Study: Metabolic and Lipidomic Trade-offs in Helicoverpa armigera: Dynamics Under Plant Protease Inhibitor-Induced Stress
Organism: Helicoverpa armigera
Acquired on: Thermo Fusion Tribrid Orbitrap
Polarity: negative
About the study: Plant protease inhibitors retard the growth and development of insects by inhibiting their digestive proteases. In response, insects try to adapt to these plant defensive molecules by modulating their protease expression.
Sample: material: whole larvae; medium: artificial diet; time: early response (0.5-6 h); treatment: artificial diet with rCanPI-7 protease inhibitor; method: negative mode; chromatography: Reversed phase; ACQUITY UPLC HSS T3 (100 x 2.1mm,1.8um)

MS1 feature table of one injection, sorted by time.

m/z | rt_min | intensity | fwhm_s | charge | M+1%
777.5632 | 12.02 | 1.7e4 | 14 | - | -
860.6471 | 12.02 | 1.5e4 | 14 | - | -
207.9008 | 12.02 | 1.1e4 | 25 | - | -
561.4894 | 12.05 | 9.1e4 | 14 | 1 | 42
535.4741 | 12.05 | 2.9e4 | 11 | - | -
830.5140 | 12.05 | 2.4e4 | 21 | - | -
804.6134 | 12.05 | 2.0e4 | 12 | - | -
914.5544 | 12.08 | 2.7e4 | 18 | - | -
840.6118 | 12.08 | 1.9e4 | 43 | - | -
800.6277 | 12.11 | 6.6e4 | 18 | 1 | 50
830.6545 | 12.11 | 3.7e4 | 25 | - | -
606.5484 | 12.11 | 3.5e4 | 14 | - | -
847.5818 | 12.11 | 3.4e4 | 30 | - | -
582.5474 | 12.11 | 3.2e4 | 12 | 1 | 50
744.5164 | 12.11 | 3.0e4 | 11 | - | -
607.4962 | 12.11 | 2.9e4 | 18 | 1 | 34
618.5238 | 12.11 | 2.2e4 | 21 | 1 | 49
637.5059 | 12.11 | 1.7e4 | 11 | - | -
664.5251 | 12.11 | 1.6e4 | 14 | - | -
830.6954 | 12.11 | 1.3e4 | 18 | - | -
799.5609 | 12.11 | 1.2e4 | 25 | - | -
687.4706 | 12.11 | 1.2e4 | 21 | - | -
830.6403 | 12.14 | 7.4e4 | 14 | - | -
610.5137 | 12.14 | 6.4e4 | 20 | 1 | 38
880.5307 | 12.14 | 6.3e4 | 18 | 1 | 49
467.4109 | 12.14 | 5.2e4 | 12 | 1 | 40
808.6276 | 12.14 | 5.0e4 | 20 | - | -
720.5408 | 12.14 | 3.5e4 | 21 | 1 | 48
714.5456 | 12.14 | 3.2e4 | 14 | 1 | 65
858.7201 | 12.14 | 3.1e4 | 18 | - | -
696.5403 | 12.14 | 3.0e4 | 12 | - | -
607.5521 | 12.14 | 2.3e4 | 11 | - | -
684.5789 | 12.14 | 2.0e4 | 21 | - | -
672.5797 | 12.14 | 1.7e4 | 21 | - | -
635.5626 | 12.14 | 1.7e4 | 18 | - | -
1127.0335 | 12.14 | 1.4e4 | 7 | - | -
733.5838 | 12.14 | 1.4e4 | 27 | - | -
572.4331 | 12.14 | 1.3e4 | 18 | - | -
796.5861 | 12.17 | 9.1e4 | 18 | 1 | 51
678.5297 | 12.17 | 6.3e4 | 12 | - | -
